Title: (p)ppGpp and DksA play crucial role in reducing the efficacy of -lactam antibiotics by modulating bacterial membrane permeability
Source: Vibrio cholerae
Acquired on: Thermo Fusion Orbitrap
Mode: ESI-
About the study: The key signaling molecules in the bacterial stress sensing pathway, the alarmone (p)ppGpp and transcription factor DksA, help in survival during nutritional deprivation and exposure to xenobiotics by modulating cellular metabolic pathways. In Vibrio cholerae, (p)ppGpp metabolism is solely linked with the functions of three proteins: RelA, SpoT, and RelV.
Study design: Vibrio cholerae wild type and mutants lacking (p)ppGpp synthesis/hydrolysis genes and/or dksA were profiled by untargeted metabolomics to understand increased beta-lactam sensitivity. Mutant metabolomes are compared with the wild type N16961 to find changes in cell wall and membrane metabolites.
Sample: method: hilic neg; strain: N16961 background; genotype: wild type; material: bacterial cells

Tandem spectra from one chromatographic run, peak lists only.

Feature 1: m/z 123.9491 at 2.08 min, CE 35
TALL [> 50 %]: m/z 55.1381	55.5685	57.7363	79.7333	82.3502	111.0215	113.2269

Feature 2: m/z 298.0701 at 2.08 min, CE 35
TALL [> 50 %]: m/z 75.9217	75.9609	114.1384	183.0118	220.9965	286.9165

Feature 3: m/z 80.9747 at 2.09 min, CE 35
TALL [> 50 %]: m/z 50.0103	58.8722	65.8634	69.3158	70.8484	74.9945	78.4848

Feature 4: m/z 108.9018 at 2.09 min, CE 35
TALL [> 50 %]: m/z 108.9017
MEDIUM [15–50 %]: m/z 64.9393	65.7479	66.3707	69.8729	76.9914	98.4600

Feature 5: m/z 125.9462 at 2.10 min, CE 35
TALL [> 50 %]: m/z 50.6476	55.9501	59.8776	62.3987	67.7299	67.7663	68.9952	74.0495	90.5238	98.3480	105.4304	114.7224	120.6918

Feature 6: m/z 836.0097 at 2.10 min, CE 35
TALL [> 50 %]: m/z 70.9458	87.9723	140.9754	142.9723	462.9875	479.9903
MEDIUM [15–50 %]: m/z 72.9427	123.9489	125.9458	193.9784	195.9758	248.9788	301.9819	354.9856	407.9883	409.9855	426.9889	436.4870	437.4863	444.6556	444.9886	445.3220	479.3265	480.6591	481.3211	498.9902	606.3297	740.0305

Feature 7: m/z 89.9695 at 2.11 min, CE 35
TALL [> 50 %]: m/z 56.3120	56.6765	72.3324	81.0339

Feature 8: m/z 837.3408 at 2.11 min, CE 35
TALL [> 50 %]: m/z 70.9458	87.9721	89.9693	140.9752	142.9723	195.9756	462.9895	481.3209
MEDIUM [15–50 %]: m/z 72.9426	123.9486	125.9456	144.9695	193.9779	248.9791	301.9819	354.9852	355.9842	409.9861	436.4876	444.6552	445.3219	445.9872	446.6520	460.9912	463.6533	479.9909	481.9883	489.4902

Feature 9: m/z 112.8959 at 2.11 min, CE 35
TALL [> 50 %]: m/z 68.9954
SHORT [≤ 15 %]: m/z 57.9478	61.3688	63.0901	93.7150

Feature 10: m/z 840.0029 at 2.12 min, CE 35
TALL [> 50 %]: m/z 68.0188	70.9458	72.9427	89.9690	127.9872	140.9753	142.9725	337.8619	374.3764	464.9858	465.6520	483.3181	535.7484
MEDIUM [15–50 %]: m/z 73.0767	87.9722	138.0452	198.0089	286.3434	447.3179	593.8545	757.8723

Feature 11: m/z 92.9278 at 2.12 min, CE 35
TALL [> 50 %]: m/z 92.9274
MEDIUM [15–50 %]: m/z 50.3488	60.3486	70.6862	75.8760	83.9069

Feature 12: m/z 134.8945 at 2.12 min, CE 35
TALL [> 50 %]: m/z 134.8942
MEDIUM [15–50 %]: m/z 99.9254
SHORT [≤ 15 %]: m/z 59.0134	81.1173

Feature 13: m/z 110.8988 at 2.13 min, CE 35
TALL [> 50 %]: m/z 110.8984
MEDIUM [15–50 %]: m/z 52.9012	59.9084	61.0273

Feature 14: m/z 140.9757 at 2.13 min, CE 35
TALL [> 50 %]: m/z 59.0135
SHORT [≤ 15 %]: m/z 70.9457	71.9782	116.0537	123.9293	133.9044

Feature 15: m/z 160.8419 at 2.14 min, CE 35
TALL [> 50 %]: m/z 160.8415
MEDIUM [15–50 %]: m/z 59.0135	71.0134	99.0083
SHORT [≤ 15 %]: m/z 51.0107	53.0556	68.0777	87.0082

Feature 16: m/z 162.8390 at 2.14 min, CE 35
TALL [> 50 %]: m/z 162.8383
SHORT [≤ 15 %]: m/z 57.0606	68.0464	141.9636

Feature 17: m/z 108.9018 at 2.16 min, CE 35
TALL [> 50 %]: m/z 108.9016
MEDIUM [15–50 %]: m/z 60.4365	66.9099	68.0225	69.2554	75.4405	91.1574

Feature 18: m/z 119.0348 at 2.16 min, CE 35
TALL [> 50 %]: m/z 59.0135

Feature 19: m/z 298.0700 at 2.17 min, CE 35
TALL [> 50 %]: m/z 59.0134	73.0291	100.0399	101.0237	176.1988	209.2110	219.8496

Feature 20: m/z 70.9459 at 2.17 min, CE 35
TALL [> 50 %]: m/z 55.3416	63.6525

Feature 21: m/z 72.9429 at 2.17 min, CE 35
TALL [> 50 %]: m/z 50.1433	50.9557	51.0790	61.3770

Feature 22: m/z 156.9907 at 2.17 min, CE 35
TALL [> 50 %]: m/z 59.0135

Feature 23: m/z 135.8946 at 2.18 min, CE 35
TALL [> 50 %]: m/z 135.8943
MEDIUM [15–50 %]: m/z 61.9879	99.9254	100.9256
SHORT [≤ 15 %]: m/z 52.0372	92.0244	107.0495

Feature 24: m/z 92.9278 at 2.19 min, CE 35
TALL [> 50 %]: m/z 65.0140	92.9274
MEDIUM [15–50 %]: m/z 73.1907	82.1133

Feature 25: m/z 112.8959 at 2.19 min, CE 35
TALL [> 50 %]: m/z 68.9954
SHORT [≤ 15 %]: m/z 59.6128	61.1700	63.1425	66.2133	76.7666	109.7298	112.8952

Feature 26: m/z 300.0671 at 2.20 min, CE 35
TALL [> 50 %]: m/z 88.0397	92.9274	94.9246
MEDIUM [15–50 %]: m/z 74.0746	100.0395	194.8800	202.9721	213.1987	229.2527

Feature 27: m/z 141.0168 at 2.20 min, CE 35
TALL [> 50 %]: m/z 59.0135

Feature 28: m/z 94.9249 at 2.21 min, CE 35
TALL [> 50 %]: m/z 50.8353	57.1402	70.4310	72.3928	75.5668	77.4959	78.8085

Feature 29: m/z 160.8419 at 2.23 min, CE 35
TALL [> 50 %]: m/z 160.8415
MEDIUM [15–50 %]: m/z 59.0134	71.0134	99.0083	116.9279
SHORT [≤ 15 %]: m/z 158.1794

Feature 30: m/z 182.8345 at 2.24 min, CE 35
TALL [> 50 %]: m/z 108.9016
MEDIUM [15–50 %]: m/z 145.0500
SHORT [≤ 15 %]: m/z 61.9879	69.0881	83.9032	140.0407

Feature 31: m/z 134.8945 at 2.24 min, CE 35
TALL [> 50 %]: m/z 134.8942
MEDIUM [15–50 %]: m/z 99.9254
SHORT [≤ 15 %]: m/z 92.0248	107.0357

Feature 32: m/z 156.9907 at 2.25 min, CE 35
TALL [> 50 %]: m/z 59.0135

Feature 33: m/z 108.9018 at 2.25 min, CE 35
TALL [> 50 %]: m/z 77.2976	83.4541	84.5377	108.9013
MEDIUM [15–50 %]: m/z 50.7673	77.6170

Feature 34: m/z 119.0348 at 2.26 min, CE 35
TALL [> 50 %]: m/z 59.0135

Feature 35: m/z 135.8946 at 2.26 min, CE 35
TALL [> 50 %]: m/z 135.8943
MEDIUM [15–50 %]: m/z 61.9880	99.9253	100.9254
SHORT [≤ 15 %]: m/z 75.0036	92.0246

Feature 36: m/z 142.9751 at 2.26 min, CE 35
TALL [> 50 %]: m/z 59.0135

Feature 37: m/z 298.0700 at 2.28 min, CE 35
TALL [> 50 %]: m/z 52.0528	92.9275	153.8984	243.8811
MEDIUM [15–50 %]: m/z 53.0229	67.0771	75.0329	150.8506	237.8382

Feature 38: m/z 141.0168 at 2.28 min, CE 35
TALL [> 50 %]: m/z 59.0135

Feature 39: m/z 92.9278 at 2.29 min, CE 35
TALL [> 50 %]: m/z 59.0133	65.0141
MEDIUM [15–50 %]: m/z 50.0564	79.8797	89.9819

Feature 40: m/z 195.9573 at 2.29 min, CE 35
TALL [> 50 %]: m/z 122.0243	160.8416
SHORT [≤ 15 %]: m/z 59.0134	78.0344

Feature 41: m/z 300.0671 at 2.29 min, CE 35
TALL [> 50 %]: m/z 88.0399	92.9274	111.0194
MEDIUM [15–50 %]: m/z 91.8839	174.0537	245.8790

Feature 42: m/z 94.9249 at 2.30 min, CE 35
TALL [> 50 %]: m/z 51.0155	68.9411	74.3566	74.4507	77.3403	87.8526

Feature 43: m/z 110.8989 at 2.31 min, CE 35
TALL [> 50 %]: m/z 80.9648
SHORT [≤ 15 %]: m/z 52.4570	70.8623	71.3804	81.6070	109.0251

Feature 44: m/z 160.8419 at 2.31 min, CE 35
TALL [> 50 %]: m/z 160.8416
MEDIUM [15–50 %]: m/z 116.9278
SHORT [≤ 15 %]: m/z 59.0134	70.9360	71.0133	117.0157

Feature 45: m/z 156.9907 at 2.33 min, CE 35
TALL [> 50 %]: m/z 59.0135

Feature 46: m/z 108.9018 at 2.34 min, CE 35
TALL [> 50 %]: m/z 52.8121	91.4981	95.2214

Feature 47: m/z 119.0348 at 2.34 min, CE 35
TALL [> 50 %]: m/z 59.0135

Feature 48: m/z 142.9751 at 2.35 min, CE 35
TALL [> 50 %]: m/z 59.0135

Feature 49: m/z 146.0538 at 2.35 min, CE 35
TALL [> 50 %]: m/z 57.0340	146.0535
MEDIUM [15–50 %]: m/z 58.0374	59.0134	61.9878	71.0498	74.0323	83.0499	100.0481	101.0603	102.0636	127.0396

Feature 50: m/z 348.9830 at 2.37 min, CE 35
TALL [> 50 %]: m/z 111.0196
MEDIUM [15–50 %]: m/z 155.0094

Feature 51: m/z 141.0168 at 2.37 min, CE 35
TALL [> 50 %]: m/z 59.0135
